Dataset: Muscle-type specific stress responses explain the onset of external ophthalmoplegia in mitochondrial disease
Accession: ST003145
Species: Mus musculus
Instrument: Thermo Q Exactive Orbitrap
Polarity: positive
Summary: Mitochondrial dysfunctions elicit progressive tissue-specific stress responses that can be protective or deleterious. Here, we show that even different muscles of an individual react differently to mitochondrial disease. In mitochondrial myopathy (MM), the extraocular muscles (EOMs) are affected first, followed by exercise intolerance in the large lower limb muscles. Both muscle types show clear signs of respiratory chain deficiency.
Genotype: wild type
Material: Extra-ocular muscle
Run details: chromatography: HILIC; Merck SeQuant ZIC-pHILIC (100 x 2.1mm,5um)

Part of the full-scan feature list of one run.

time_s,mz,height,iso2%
753,350.156,4.4e5,-
753,98.984,3.6e5,-
753,288.944,3.5e5,-
753,508.942,3.0e5,-
753,393.026,2.9e5,-
753,446.941,2.6e5,-
753,284.053,2.4e5,-
753,432.947,2.3e5,-
753,258.933,1.9e5,-
753,773.191,1.6e5,-
753,266.042,1.4e5,-
753,260.053,1.2e5,-
754,83.060,2.3e6,-
754,206.941,1.6e6,-
754,349.062,1.3e6,-
754,472.965,8.8e5,-
754,388.983,7.5e5,-
754,346.027,7.1e5,-
754,371.044,7.0e5,-
754,248.912,5.4e5,-
754,494.947,3.5e5,-
754,263.087,2.9e5,-
754,587.013,2.9e5,-
754,287.087,2.7e5,-
754,140.068,2.5e5,-
754,690.214,2.4e5,-
754,324.045,1.8e5,-
754,286.990,1.2e5,-
754,118.091,1.1e5,-
755,228.922,6.2e5,-
755,348.965,5.2e5,-
755,410.965,4.2e5,-
755,266.962,3.5e5,-
755,556.947,2.6e5,-
755,578.929,1.8e5,-
755,143.118,1.5e5,-
755,370.946,1.5e5,-
755,640.929,1.4e5,-
755,283.006,1.4e5,-
755,118.082,1.2e5,-
755,246.933,1.2e5,-
755,330.954,1.1e5,-
757,236.951,1.1e5,-
758,106.972,2.4e6,-
758,205.118,2.8e5,-
758,310.925,1.5e5,-
759,150.091,9.7e5,-
759,227.100,2.1e5,-
760,59.061,1.8e6,-
760,128.948,4.8e5,-
760,310.913,2.6e5,-
760,249.082,1.2e5,-
761,204.923,2.5e6,-
761,613.159,1.8e6,10
761,635.141,8.0e5,11
761,332.894,2.7e5,-
761,58.065,2.4e5,-
761,354.876,2.1e5,-
761,310.886,1.3e5,-
761,394.895,1.1e5,-
762,83.060,2.5e6,-
762,105.042,1.5e6,-
762,307.083,7.0e5,-
762,657.123,4.5e5,11
762,332.868,3.2e5,-
762,679.105,2.7e5,-
762,203.223,1.9e5,-
762,701.086,1.5e5,-
762,209.973,1.3e5,-
764,226.904,2.4e6,-
764,104.008,4.6e5,-
764,270.894,4.2e5,-
764,416.877,2.2e5,-
764,500.859,2.1e5,-
764,215.125,1.9e5,-
764,438.859,1.7e5,-
764,245.949,1.5e5,-
764,460.840,1.1e5,-
765,442.901,3.5e5,-
765,358.892,2.7e5,-
765,584.841,1.3e5,-
765,120.972,1.3e5,-
766,212.936,1.6e6,-
766,380.900,1.4e6,-
766,150.128,2.7e5,-
766,314.902,1.2e5,-
766,562.859,1.1e5,-
767,318.900,2.2e6,-
767,252.928,1.7e6,-
767,266.897,1.2e6,-
767,380.874,8.9e5,-
767,358.918,6.2e5,-
767,242.642,5.6e5,-
767,486.865,4.6e5,-
767,446.846,3.1e5,-
767,100.076,2.9e5,-
767,694.847,1.7e5,-
767,508.846,1.2e5,-
767,484.276,1.1e5,-
768,464.883,6.1e5,-
768,230.964,1.7e5,-
768,371.036,1.1e5,-
769,208.938,6.5e5,-
769,169.980,1.2e5,-
771,202.922,3.3e5,-
771,610.865,2.6e5,-
771,276.914,1.6e5,-
772,526.883,8.5e5,-
772,402.882,8.0e5,-
772,128.949,6.3e5,-
772,147.998,5.8e5,-
772,424.864,3.1e5,-
772,570.847,1.8e5,-
772,292.908,1.6e5,-
772,190.954,1.6e5,-
772,716.829,1.2e5,-
772,308.886,1.2e5,-
772,128.961,1.1e5,-
773,59.061,1.9e6,-
773,274.936,1.2e6,-
773,548.865,4.7e5,-
773,268.893,2.7e5,-
773,186.944,2.6e5,-
773,203.956,2.1e5,-
773,122.006,1.8e5,-
773,252.946,1.5e5,-
773,212.118,1.1e5,-
774,58.065,2.0e5,-
774,226.936,1.6e5,-
774,170.950,1.4e5,-
774,208.982,1.1e5,-
775,632.847,2.4e5,-
775,273.167,1.2e5,-
776,75.100,4.4e5,-
778,83.060,1.9e6,-
778,61.040,6.3e5,-
778,69.045,4.2e5,-
778,304.161,2.9e5,-
780,59.061,1.9e6,-
780,162.929,2.3e5,-
784,58.065,2.5e5,-
784,118.082,1.5e5,-
786,128.950,2.6e5,-
786,334.874,1.2e5,-
788,59.061,1.9e6,-
788,290.884,4.2e5,-
788,268.902,1.1e5,-
789,132.077,2.0e6,-
789,356.856,1.8e5,-
789,312.892,1.8e5,-
789,162.112,1.2e5,-
791,260.197,3.3e5,-
791,376.849,1.1e5,-
793,61.040,6.3e5,-
793,204.913,5.8e5,-
793,250.892,5.7e5,-
793,270.885,3.3e5,-
794,164.921,1.5e6,-
794,142.939,1.4e6,-
794,183.965,4.2e5,-
794,310.877,3.0e5,-
794,205.155,2.1e5,-
794,137.984,2.0e5,-
794,205.947,1.2e5,-
795,286.859,1.9e5,-
798,78.956,2.3e6,-
798,180.894,3.9e5,-
798,220.887,2.4e5,-
798,326.851,1.3e5,-
799,158.913,2.4e5,-
799,228.910,1.6e5,-
799,242.878,1.6e5,-
800,83.060,1.9e6,-
800,184.920,1.2e6,-
800,196.868,1.1e5,-
801,220.896,1.7e5,-
802,80.954,2.5e5,-
802,202.886,1.4e5,-
804,180.904,3.7e5,-
805,146.926,4.7e5,-
806,258.852,1.2e5,-
807,306.858,2.6e5,-
807,464.081,2.3e5,-
808,266.866,5.2e5,-
808,158.922,3.9e5,-
810,118.091,1.4e5,-
811,80.954,3.5e5,-
811,328.866,1.3e5,-
811,236.870,1.2e5,-
812,218.860,1.2e5,-
813,244.884,1.3e5,-
813,76.076,1.2e5,-
815,200.894,1.1e6,-
817,322.832,2.2e5,-
817,202.892,1.7e5,-
818,122.945,4.4e5,-
820,59.061,1.7e6,-
820,96.928,1.4e6,-
820,80.954,3.8e5,-
821,282.839,8.2e5,-
